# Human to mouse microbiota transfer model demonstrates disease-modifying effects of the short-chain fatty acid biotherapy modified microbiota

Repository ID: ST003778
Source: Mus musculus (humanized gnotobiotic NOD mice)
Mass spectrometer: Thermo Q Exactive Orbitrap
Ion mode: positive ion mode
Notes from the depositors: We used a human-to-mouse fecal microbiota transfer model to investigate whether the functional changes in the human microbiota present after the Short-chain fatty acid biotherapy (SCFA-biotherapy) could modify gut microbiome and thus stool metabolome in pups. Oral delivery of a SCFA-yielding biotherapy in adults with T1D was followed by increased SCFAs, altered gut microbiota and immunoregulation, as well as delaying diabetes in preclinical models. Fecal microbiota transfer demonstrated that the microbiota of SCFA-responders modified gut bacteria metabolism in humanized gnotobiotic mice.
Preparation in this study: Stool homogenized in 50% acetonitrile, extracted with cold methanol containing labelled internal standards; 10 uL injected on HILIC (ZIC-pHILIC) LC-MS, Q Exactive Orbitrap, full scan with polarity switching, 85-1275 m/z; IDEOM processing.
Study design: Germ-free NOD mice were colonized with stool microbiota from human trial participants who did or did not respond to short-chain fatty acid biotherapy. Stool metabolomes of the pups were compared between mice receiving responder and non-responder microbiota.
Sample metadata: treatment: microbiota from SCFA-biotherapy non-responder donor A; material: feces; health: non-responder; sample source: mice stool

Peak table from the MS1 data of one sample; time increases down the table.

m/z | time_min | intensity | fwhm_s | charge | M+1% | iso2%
263.1606 | 18.22 | 2.7e6 | 24 | - | - | -
324.6794 | 18.25 | 1.2e6 | 30 | - | - | -
383.1235 | 18.25 | 1.2e6 | 17 | - | - | -
295.1505 | 18.25 | 1.2e6 | 33 | - | - | -
148.1535 | 18.26 | 3.1e6 | 7 | - | - | -
148.1098 | 18.26 | 2.3e6 | 7 | - | - | -
248.1870 | 18.30 | 1.3e6 | 29 | - | - | -
306.1548 | 18.31 | 1.1e6 | 114 | - | - | -
425.2138 | 18.34 | 1.1e6 | 24 | 1 | 24 | -
229.1551 | 18.34 | 1.1e6 | 22 | - | - | -
323.1602 | 18.36 | 1.9e6 | 38 | - | - | -
308.1495 | 18.36 | 1.1e6 | 42 | - | - | -
172.0972 | 18.36 | 9.9e5 | 35 | - | - | -
152.1074 | 18.37 | 1.1e6 | 33 | - | - | -
290.1726 | 18.42 | 2.2e6 | 30 | - | - | -
280.1767 | 18.44 | 1.1e6 | 26 | - | - | -
306.1343 | 18.45 | 1.5e6 | 52 | - | - | -
245.1559 | 18.48 | 2.6e6 | 18 | 1 | 10 | -
334.1767 | 18.50 | 1.6e6 | 29 | 1 | 25 | -
393.2023 | 18.52 | 1.4e6 | 40 | - | - | -
395.2016 | 18.58 | 1.1e6 | 17 | - | - | -
330.1818 | 18.59 | 2.8e6 | 36 | 1 | 27 | -
238.1554 | 18.59 | 2.7e6 | 69 | - | - | -
311.1600 | 18.59 | 1.3e6 | 32 | 1 | 24 | -
369.1295 | 18.61 | 1.9e6 | 29 | - | - | -
211.1446 | 18.61 | 1.5e6 | 77 | - | - | -
372.1920 | 18.61 | 1.1e6 | 33 | - | - | -
376.2163 | 18.67 | 1.6e6 | 55 | - | - | -
251.1761 | 18.69 | 1.2e6 | 54 | - | - | -
160.1449 | 18.77 | 1.0e6 | 30 | - | - | -
199.1195 | 18.78 | 1.2e6 | 23 | - | - | -
159.1496 | 18.83 | 5.0e6 | 33 | - | - | -
106.0864 | 18.83 | 1.8e6 | 31 | - | - | -
279.1708 | 18.83 | 1.3e6 | 27 | - | - | -
292.2023 | 18.84 | 1.0e6 | 28 | - | - | -
143.1182 | 18.89 | 2.6e6 | 29 | - | - | -
266.1867 | 18.91 | 3.5e6 | 45 | - | - | -
144.9825 | 18.91 | 1.1e6 | 142 | - | - | -
241.1552 | 18.94 | 3.6e6 | 50 | - | - | -
293.1711 | 18.94 | 3.3e6 | 41 | - | - | -
116.0708 | 18.94 | 2.4e6 | 38 | - | - | -
260.1557 | 18.94 | 1.4e6 | 37 | - | - | -
309.1450 | 18.97 | 2.2e6 | 39 | 1 | 32 | -
281.1864 | 18.99 | 2.8e6 | 32 | - | - | -
126.0916 | 19.02 | 1.4e6 | 32 | - | - | -
137.1076 | 19.05 | 1.2e6 | 38 | - | - | -
193.1342 | 19.11 | 1.6e6 | 49 | - | - | -
311.1970 | 19.17 | 1.9e6 | 28 | - | - | -
296.1345 | 19.17 | 1.3e6 | 68 | - | - | -
383.1237 | 19.19 | 1.2e6 | 16 | - | - | -
345.2022 | 19.24 | 2.4e6 | 29 | - | - | -
270.1816 | 19.25 | 1.4e6 | 33 | - | - | -
231.1819 | 19.25 | 1.2e6 | 25 | - | - | -
206.1524 | 19.27 | 1.7e6 | 24 | 2 | 33 | -
434.2289 | 19.27 | 1.2e6 | 26 | 1 | 33 | -
97.9914 | 19.30 | 2.8e6 | 40 | - | - | -
234.1341 | 19.31 | 1.4e6 | 57 | - | - | -
294.1818 | 19.35 | 2.0e6 | 27 | 1 | 18 | -
182.1028 | 19.36 | 1.8e6 | 81 | 1 | 13 | -
377.1732 | 19.36 | 1.2e6 | 31 | - | - | -
388.2079 | 19.38 | 1.8e6 | 29 | - | - | -
250.1653 | 19.42 | 2.2e6 | 30 | - | - | -
276.7283 | 19.49 | 1.1e6 | 25 | - | - | -
161.1288 | 19.52 | 2.3e6 | 32 | - | - | -
167.1183 | 19.55 | 2.1e6 | 58 | - | - | -
296.1973 | 19.55 | 1.4e6 | 47 | - | - | -
341.2629 | 19.57 | 4.1e6 | 205 | - | - | -
227.1591 | 19.57 | 3.0e6 | 28 | - | - | -
339.1547 | 19.57 | 1.5e6 | 54 | - | - | -
359.1958 | 19.57 | 1.1e6 | 20 | - | - | -
233.1612 | 19.57 | 1.1e6 | 22 | - | - | -
409.1970 | 19.63 | 3.2e6 | 40 | 1 | 34 | -
398.2032 | 19.68 | 2.3e6 | 60 | - | - | -
345.1817 | 19.71 | 1.6e6 | 25 | - | - | -
273.1566 | 19.71 | 1.3e6 | 18 | - | - | -
97.9915 | 19.72 | 3.3e6 | 17 | - | - | -
354.1552 | 19.76 | 1.5e6 | 47 | - | - | -
234.1093 | 19.79 | 2.6e6 | 22 | - | - | -
280.1398 | 19.79 | 1.7e6 | 40 | - | - | -
265.1549 | 19.79 | 1.1e6 | 43 | - | - | -
335.1605 | 19.79 | 1.0e6 | 80 | - | - | -
213.1352 | 19.80 | 1.5e6 | 22 | - | - | -
424.2081 | 19.80 | 1.1e6 | 23 | - | - | -
128.1072 | 19.83 | 5.1e6 | 26 | - | - | -
309.1815 | 19.85 | 1.2e6 | 30 | - | - | -
274.1406 | 19.87 | 1.9e6 | 27 | - | - | -
148.0971 | 19.88 | 2.8e6 | 102 | - | - | -
128.9537 | 19.90 | 1.3e6 | 136 | - | - | -
271.1657 | 19.91 | 2.3e6 | 34 | - | - | -
260.1972 | 19.93 | 2.1e6 | 16 | 1 | 21 | -
228.1698 | 19.95 | 1.4e6 | 21 | - | - | -
326.2079 | 19.95 | 1.3e6 | 24 | - | - | -
139.1233 | 19.96 | 1.1e6 | 29 | - | - | -
144.6181 | 19.98 | 5.0e6 | 17 | - | - | -
151.6259 | 19.98 | 4.8e6 | 17 | 2 | 18 | -
136.0971 | 19.98 | 1.3e6 | 36 | - | - | -
308.1975 | 19.99 | 1.5e6 | 34 | - | - | -
288.1710 | 19.99 | 1.4e6 | 39 | - | - | -
207.1134 | 20.01 | 2.8e6 | 25 | - | - | -
288.2286 | 20.01 | 2.1e6 | 16 | - | - | -
